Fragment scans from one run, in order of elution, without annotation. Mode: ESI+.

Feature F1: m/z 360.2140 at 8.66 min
360.2188 87
318.1987 39
314.2250 45
304.2607 56
270.2428 49
233.1019 39
213.1264 100
180.0724 38
173.1351 90
155.0724 41
154.0402 44
149.0225 41
141.0507 75
123.1134 41
109.1032 42
105.0391 42
100.1123 75
97.1063 46

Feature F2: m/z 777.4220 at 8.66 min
763.2820 46
758.9548 44
741.2879 38
680.3928 38
635.3036 46
627.3321 41
573.3158 44
540.7302 48
503.1614 36
489.1402 48
462.7337 100
437.0518 38
378.1147 38
362.1788 49
347.1901 44
344.1385 38
311.1206 48
287.1138 40

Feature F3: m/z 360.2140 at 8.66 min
314.2233 30
241.1229 44
237.1693 20
223.1123 24
215.1185 24
214.0333 26
208.9571 30
197.1073 33
161.1422 26
159.1232 31
159.0538 89
147.0146 22
132.0422 26
106.0549 81
106.0493 100
105.0384 52
105.0327 42
100.1202 46

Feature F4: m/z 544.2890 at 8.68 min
503.2093 23
485.2779 16
475.6986 14
442.2965 13
416.2292 13
409.9753 13
408.2407 17
383.2536 18
382.2772 13
382.2568 100
377.4567 15
365.2638 13
350.1661 12
331.2100 14
322.1490 12
307.2074 11
290.0889 38
140.0719 12

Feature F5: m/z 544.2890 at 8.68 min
468.1287 20
453.0616 28
382.2724 41
382.2528 88
365.2573 13
364.2577 50
337.2207 13
323.1376 32
291.0801 14
290.0905 38
290.0806 100
266.9057 36
250.1531 21
244.0784 20
221.1552 14
203.0733 16
203.0503 21
181.0902 13

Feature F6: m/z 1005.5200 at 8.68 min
1005.5169 100
987.9401 8
983.4620 3
980.0148 3
958.4385 4
945.3610 4
905.1053 3
871.4477 4
822.2360 2
648.3100 3
621.2815 3
604.2905 6
550.4200 3
512.2480 3
492.2475 5
416.2402 5
317.0855 2
299.0527 3

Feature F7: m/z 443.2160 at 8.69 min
443.2183 34
416.2851 8
407.2401 8
362.1980 7
362.1637 100
343.2061 11
343.1346 17
321.1370 65
317.1359 9
315.1210 31
301.2083 18
250.9373 8
205.1656 7
189.0962 7
149.1392 7
135.0558 7
123.0459 8
119.0879 16

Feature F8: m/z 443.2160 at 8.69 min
443.2136 14
429.1053 9
425.2867 8
380.1837 13
362.1636 100
360.2506 9
353.2350 7
336.1177 7
328.1971 8
321.1402 64
321.1262 11
315.1191 22
305.1904 11
305.1731 11
273.1375 7
235.1316 7
177.0982 9
119.0830 9

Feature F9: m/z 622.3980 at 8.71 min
613.3392 51
587.7392 49
581.3055 53
581.1841 45
573.3275 45
556.2748 61
535.7584 51
511.2606 92
508.7064 57
486.1481 45
421.0652 47
403.1199 96
357.1990 49
289.0221 61
285.0775 55
272.1428 100
240.1474 49
200.1321 57

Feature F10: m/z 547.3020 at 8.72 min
526.2791 47
518.2890 100
505.2239 42
501.1766 46
499.6063 56
490.1776 49
485.0312 56
476.8042 44
464.1512 51
426.8544 47
394.2155 66
374.9691 47
365.1992 51
353.1146 42
338.2512 46
263.1586 81
253.2050 44
188.1524 51

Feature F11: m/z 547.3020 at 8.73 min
525.9647 37
522.2820 42
518.2792 100
467.3751 43
467.3028 37
465.0182 52
449.0552 37
421.2856 37
420.2589 66
416.2014 37
410.4586 37
375.0162 46
348.1926 37
292.0431 40
291.1771 42
235.1124 49
190.9826 51
171.1072 46

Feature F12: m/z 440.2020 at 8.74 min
431.2716 32
417.0892 30
405.2730 32
341.2769 33
331.1564 43
324.2445 28
317.1454 100
317.1256 30
279.2097 36
265.1883 33
243.0816 39
213.1075 34
201.1477 54
182.0944 39
173.1304 34
140.0756 63
133.0348 75
110.0510 39

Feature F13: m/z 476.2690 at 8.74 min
437.0704 59
417.2464 100
409.2166 69
377.9981 64
373.2784 67
350.1085 54
345.1583 54
333.2437 59
332.2399 85
321.1095 69
312.2043 97
290.1816 59
280.1580 62
256.0069 77
229.1430 67
203.1088 64
111.0767 51
85.0664 56

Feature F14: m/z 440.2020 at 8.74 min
422.3055 48
422.2304 61
405.2564 43
404.3201 54
400.2260 93
356.1389 73
317.1499 53
308.2041 71
289.1545 100
286.9964 46
266.2563 52
248.1756 66
217.9948 63
208.1720 75
192.1970 43
185.1397 45
165.0941 57
109.1052 66

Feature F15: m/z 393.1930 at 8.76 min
377.1666 3
377.1331 6
354.1383 6
353.1467 86
353.1340 100
352.1965 4
348.2548 5
315.1738 8
312.1759 6
311.2107 4
277.1001 5
245.1776 4
229.1429 4
190.0583 3
188.1066 3
184.9505 11
153.0749 5
135.0870 4

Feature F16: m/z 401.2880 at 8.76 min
362.2634 72
343.2034 51
331.1941 68
317.1749 100
291.1673 47
251.1957 46
221.1168 49
218.0361 79
207.0891 46
197.0520 49
192.1199 56
191.1809 65
190.1215 47
187.1314 51
145.1014 67
144.9886 70
113.1218 44
100.1149 93

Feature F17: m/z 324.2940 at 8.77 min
284.2176 4
251.0511 5
243.2552 11
242.2554 100
242.2443 48
221.1338 5
217.2211 13
194.1144 4
69.0684 4

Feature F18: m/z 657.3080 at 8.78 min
657.3132 16
641.3846 3
639.8638 5
617.8123 4
589.0145 4
533.1594 6
473.2090 5
422.9446 4
353.1377 4
344.1388 6
343.1356 100
338.2403 3
279.0626 4
277.0906 3
270.1913 8
269.1470 3
213.1629 3
207.0624 6

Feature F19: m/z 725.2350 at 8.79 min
725.2444 100
685.2261 11
681.2145 19
680.2831 24
679.3564 10
668.3069 9
667.2828 8
664.2827 9
643.2924 13
503.9176 7
501.0027 11
399.2184 7
375.1627 10
353.1375 34
343.0648 7
267.1034 8
229.0708 7
227.0982 7

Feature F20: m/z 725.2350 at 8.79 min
725.2458 100
705.1599 5
702.8672 4
691.2164 6
671.2921 5
670.2880 6
665.3125 4
523.8898 6
515.0513 4
490.1436 5
485.1939 6
412.2321 5
363.8292 5
343.1331 4
334.7265 4
277.1211 4
265.1096 4
196.1475 4

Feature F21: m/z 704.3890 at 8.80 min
704.3995 64
667.1060 13
664.2856 9
663.2952 100
663.2620 16
636.9955 6
622.2992 7
588.0477 7
576.7930 7
569.1955 6
519.6748 6
473.2401 12
435.1923 7
419.1292 8
418.3487 8
331.2105 9
278.2192 6
277.0234 6

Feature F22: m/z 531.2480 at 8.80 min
525.2953 91
491.2379 47
491.1687 49
479.2326 47
477.7467 67
435.3199 64
432.2070 75
383.2233 100
376.1420 64
365.1967 71
354.9731 76
343.1354 60
323.1819 49
298.0226 82
267.0884 80
237.0853 85
216.0971 47
159.1050 51

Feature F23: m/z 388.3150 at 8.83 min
347.1813 4
294.0982 3
284.2802 9
284.2650 18
283.2720 95
283.2612 94
258.1977 6
150.1186 4
150.1117 11
133.1048 4
132.1027 100
124.0777 4
114.0989 5
114.0912 11
114.0838 3
88.0824 6

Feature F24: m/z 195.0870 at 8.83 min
181.0881 4
180.0928 15
180.0833 5
179.0831 3
167.0949 5
166.0752 14
165.0736 100
164.0633 4
154.0675 3
152.0561 6
136.0458 3
135.0470 3
134.1017 6
122.0641 5
108.9660 4
107.0938 3
85.9475 4
79.0539 8

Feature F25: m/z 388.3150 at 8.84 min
284.2679 14
283.2649 100
132.1024 70
114.0909 9

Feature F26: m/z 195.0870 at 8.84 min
181.0971 18
180.1040 11
180.0960 23
179.0851 44
165.0795 20
165.0687 100
161.1024 8
152.0676 15
139.0478 7
135.0672 7
126.0903 6
117.0609 6
117.0148 6
113.9659 9
109.9861 6
96.0589 9
81.0717 6
77.0364 11

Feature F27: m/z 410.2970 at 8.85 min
369.1883 7
353.1686 5
325.1450 6
316.1426 5
312.2344 6
289.1010 5
286.1124 7
265.2498 6
263.1250 7
258.7579 7
191.1093 8
163.0712 5
153.0802 8
153.0276 5
142.9426 12
132.1018 100
114.0920 10
97.0696 10

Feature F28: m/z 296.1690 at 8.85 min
267.1328 69
266.2003 45
222.1424 46
213.1209 37
203.1806 88
168.0743 46
158.1083 51
149.1326 37
145.1098 100
126.0949 37
122.1029 42
109.1039 55
107.0871 66
107.0817 37
99.0468 38
97.0622 37
95.0841 42
92.0589 51

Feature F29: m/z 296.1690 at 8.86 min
281.2110 56
279.2250 64
279.1025 38
278.1910 79
254.0534 57
237.2251 38
236.2052 38
215.9846 39
197.0678 56
151.0774 39
133.1073 95
115.0800 51
111.0508 66
95.0904 38
93.0688 97
88.0834 49
81.0660 100
70.0161 44

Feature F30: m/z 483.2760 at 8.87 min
465.3246 44
465.2101 44
452.2584 44
443.2471 51
407.2696 47
374.8828 53
369.0668 42
367.1165 51
361.1472 42
272.1238 51
260.1268 44
229.0412 56
180.1277 100
131.1004 46
130.0415 46
111.0791 58
109.0627 93
101.0558 42

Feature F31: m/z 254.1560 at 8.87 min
254.1596 71
238.1693 40
225.1665 52
211.1419 47
210.1399 41
198.2229 59
196.1068 67
174.1293 38
173.0880 38
165.0214 66
149.0974 100
130.0662 47
123.0115 57
119.0867 78
115.9538 40
110.1040 84
95.0878 40
93.0709 52

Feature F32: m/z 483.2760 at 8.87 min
469.0807 48
451.2003 39
443.2851 65
443.1586 60
423.2468 52
411.2314 68
384.7588 74
377.7664 37
361.1477 53
361.1276 100
322.1797 37
256.1812 39
243.1406 48
242.1554 39
238.1774 40
191.0654 53
124.0732 44
59.0509 42

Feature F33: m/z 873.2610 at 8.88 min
873.2606 100
857.2274 2
826.9586 3
825.2459 2
781.9789 2
774.3149 3
716.3174 3
648.0068 4
644.6993 2
644.0042 2
604.5070 3
576.9588 2
564.3079 2
513.2535 2
513.1817 7
508.9756 2
457.4035 2
178.1145 3

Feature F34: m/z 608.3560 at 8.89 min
573.4369 43
563.4216 38
525.2655 72
491.7885 42
479.3324 60
419.2758 38
405.8738 38
391.0600 42
378.7820 45
373.2238 60
364.1678 42
347.1721 52
327.1689 100
319.1091 52
311.1279 40
260.0124 43
251.1954 43
238.0804 43

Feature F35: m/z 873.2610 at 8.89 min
873.2571 100
844.3817 4
828.0891 3
816.5549 9
791.9841 2
790.9483 2
787.8955 2
749.8033 2
661.3549 2
659.1824 4
631.5436 2
629.1731 3
600.8458 2
496.2858 2
474.7692 2
322.8183 2
265.1102 4
134.0806 2

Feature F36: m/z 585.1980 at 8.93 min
547.2123 30
546.8214 12
540.0698 12
507.1839 11
476.7526 27
438.2132 13
438.2035 32
437.1931 100
437.1127 12
417.2166 11
409.2278 20
359.1533 12
334.8185 37
272.1371 18
197.1987 38
193.1185 11
139.0758 11
98.0972 13

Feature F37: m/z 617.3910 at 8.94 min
577.3274 46
576.3549 59
563.4963 54
543.3133 46
526.9688 65
487.8092 46
476.7401 70
451.2567 50
451.2273 89
435.2487 46
409.0787 63
408.8800 44
357.1566 80
313.0804 100
299.1768 46
251.0790 48
117.0931 52
112.1074 46

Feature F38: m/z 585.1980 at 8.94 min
570.3223 12
556.3216 14
540.7318 12
532.9547 13
503.1906 15
462.9954 23
437.2045 100
437.1844 31
411.9726 15
409.1353 15
349.1901 12
305.9855 17
301.8488 14
280.0637 12
258.1766 13
237.0475 11
145.0734 13
102.0730 14

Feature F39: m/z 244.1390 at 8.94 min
230.1607 7
229.1605 10
229.1467 57
228.1285 4
215.1377 4
215.1265 10
214.1238 100
203.1341 3
188.1149 13
188.1048 17
187.1026 54
187.0950 29
174.0910 4
158.0926 5
113.0652 3
107.0650 5

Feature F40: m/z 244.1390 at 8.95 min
229.1462 29
215.1336 7
214.1246 100
212.1430 9
188.1064 4
187.1371 3
187.1010 47
160.1157 4
158.1013 5

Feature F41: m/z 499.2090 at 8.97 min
499.2136 100
467.2659 61
458.1227 25
455.2273 25
441.2390 24
440.3027 43
431.6549 23
418.1008 23
377.1682 24
334.2155 29
303.1879 27
289.9988 32
289.1125 24
285.9344 23
248.0945 22
238.1225 33
219.1055 33
177.1746 40

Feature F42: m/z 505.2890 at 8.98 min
459.3152 35
436.1234 35
391.1166 33
367.0906 65
351.1799 100
332.8928 42
309.1757 36
308.1326 39
291.1741 52
277.1487 49
264.2336 42
263.1667 54
245.1041 41
215.7522 49
195.1000 32
150.0590 51
143.9799 41
68.0519 58

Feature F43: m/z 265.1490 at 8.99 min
250.1718 66
250.1565 92
250.1406 19
235.1331 31
233.1681 40
209.1194 23
183.0551 19
167.1251 17
163.1151 17
159.1218 23
149.0275 18
145.1071 37
145.0986 16
137.0985 17
133.1033 23
123.0855 16
121.1039 100
105.0696 20

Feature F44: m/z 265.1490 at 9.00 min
250.1600 85
238.2234 33
236.1208 31
236.1118 34
235.1362 60
223.1385 100
219.1818 32
205.1571 50
192.1600 32
187.1499 43
187.1421 36
163.1109 35
159.1192 33
149.0975 29
145.1003 31
142.0798 63
126.0438 33
107.0880 52

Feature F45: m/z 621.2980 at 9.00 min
576.2127 10
575.9395 9
545.2015 9
522.2349 8
493.2336 9
492.3277 8
469.2606 9
446.2285 11
442.1913 12
439.2033 8
403.2157 8
352.2077 19
344.2343 13
343.2274 100
341.1719 8
292.0849 8
266.1383 18
133.9882 10

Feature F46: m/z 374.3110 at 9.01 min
357.2299 17
356.2310 7
346.2262 8
339.2504 14
293.1914 7
259.2098 5
258.0736 7
243.1402 8
242.2919 13
228.1608 7
191.1488 18
134.0774 16
133.0748 30
133.0657 100
131.0816 6
117.0738 9
116.9977 7
105.0773 8

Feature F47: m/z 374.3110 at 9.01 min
333.1387 6
331.1718 9
317.1395 8
298.2228 6
292.1078 8
281.0770 5
269.0022 6
262.1301 6
257.1126 7
242.2929 16
242.2809 7
216.1025 6
185.8811 6
138.9306 8
133.0644 100
123.1140 7
107.0502 5
80.0532 8

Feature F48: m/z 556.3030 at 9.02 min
556.2972 36
538.3174 6
479.1183 13
457.0840 8
426.1569 8
403.0956 8
390.1750 6
351.1823 7
305.1082 7
290.1602 100
289.1595 82
275.2848 15
275.1583 7
256.2734 7
232.1688 7
228.1964 14
214.1913 7
145.0311 6

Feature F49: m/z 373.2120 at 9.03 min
333.1828 9
299.1238 10
284.2691 100
283.6980 5
283.2806 8
283.2632 45
281.2349 8
260.1053 6
256.1208 8
249.0532 5
242.2859 13
226.0883 8
218.1370 7
207.0807 6
193.0925 5
165.0894 6
136.9362 7
133.0709 6

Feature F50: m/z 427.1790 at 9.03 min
421.2014 21
387.1355 30
386.2299 28
385.2595 23
381.2946 33
345.1526 100
340.1624 25
262.2206 23
228.1074 18
227.1355 32
221.1038 20
217.0929 30
211.1591 35
176.9902 31
176.9739 39
163.0675 22
161.0458 28
157.9668 18

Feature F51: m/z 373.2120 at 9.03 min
373.2111 3
332.1814 3
327.1626 4
313.9541 4
292.2241 4
290.8421 4
285.2732 7
284.2697 100
283.2765 15
283.2626 46
283.2492 8
250.1112 4
231.1382 3
221.1302 4
215.1363 4
123.1159 5
83.0880 4

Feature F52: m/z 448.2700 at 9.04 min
407.1852 46
397.2564 35
368.1590 37
367.1504 100
367.0901 35
358.0294 71
325.2485 57
319.2314 75
303.1605 37
297.1394 38
297.0523 37
254.9778 38
244.8366 46
218.1107 35
159.0773 48
140.1073 38
140.0815 32
129.1282 41

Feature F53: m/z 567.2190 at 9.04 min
549.2546 7
527.1652 7
527.1343 6
526.7367 9
485.9862 8
468.2464 8
439.2226 6
425.1531 8
318.0748 6
302.2651 10
301.0785 100
289.1751 7
285.1839 7
264.0220 7
263.1957 8
263.0883 8
149.0626 7
102.0692 6

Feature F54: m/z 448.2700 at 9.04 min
430.1180 34
408.2108 17
401.2309 18
367.1627 55
367.1444 100
363.0453 24
339.1998 21
281.1743 16
280.1247 17
277.2163 19
252.0586 20
227.1359 14
209.0720 22
200.1646 24
193.9083 15
180.1084 16
141.0327 28
128.0588 16

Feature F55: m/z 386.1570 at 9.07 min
356.1996 7
348.2302 11
346.2179 7
345.2315 100
344.2387 8
333.8726 9
317.0251 8
310.0829 7
279.1774 7
264.1924 8
249.0490 7
226.0686 10
220.1492 6
220.1395 10
219.1331 7
205.1392 6
185.0782 9
97.0383 10

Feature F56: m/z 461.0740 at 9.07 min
453.7779 18
420.8134 15
420.1538 9
394.4726 16
380.1194 50
379.1183 45
379.1055 43
361.1386 13
321.1658 22
317.1750 11
304.2155 9
280.0991 10
252.2066 10
210.9223 100
167.0383 17
157.1050 13
146.9602 10
125.9887 9

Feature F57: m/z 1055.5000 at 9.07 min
1055.4856 100
1038.8473 6
1036.2582 3
1030.0464 3
1024.4922 4
996.1757 5
987.4868 4
979.7976 4
973.9952 4
969.2113 5
932.6687 4
712.3154 6
711.3215 21
672.2739 3
650.0171 4
573.2874 3
367.1648 4
87.0488 3

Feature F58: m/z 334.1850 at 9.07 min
320.1123 6
317.1827 7
298.2586 6
293.1945 9
275.1380 6
253.2646 9
253.1428 9
246.1204 5
217.1609 7
214.1686 9
152.0551 21
152.0445 15
135.0206 45
134.0392 100
125.0431 5
100.0735 6
99.0441 5
95.0866 9

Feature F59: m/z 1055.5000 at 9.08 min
1055.4886 100
1038.3580 12
1025.3218 9
1002.4098 7
991.1440 9
986.1191 6
975.4435 6
969.4532 10
963.7892 6
789.3325 6
789.0034 5
784.3478 5
784.2460 6
711.3330 8
711.3143 8
673.1616 7
630.2919 6
493.3986 5

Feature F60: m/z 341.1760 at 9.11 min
341.1799 100
326.6833 40
323.1879 39
296.1641 62
286.2050 38
283.1710 52
281.1727 38
260.1086 39
241.1039 47
238.1351 92
237.1512 40
223.1085 40
174.1120 58
160.0174 40
159.9826 40
159.0237 36
123.0880 63
107.0495 39

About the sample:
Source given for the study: cover crops
Preparation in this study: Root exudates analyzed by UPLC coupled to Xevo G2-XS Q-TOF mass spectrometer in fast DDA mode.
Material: root exudate
Study: CoverCrop RootExudates LCMS/MS DDA
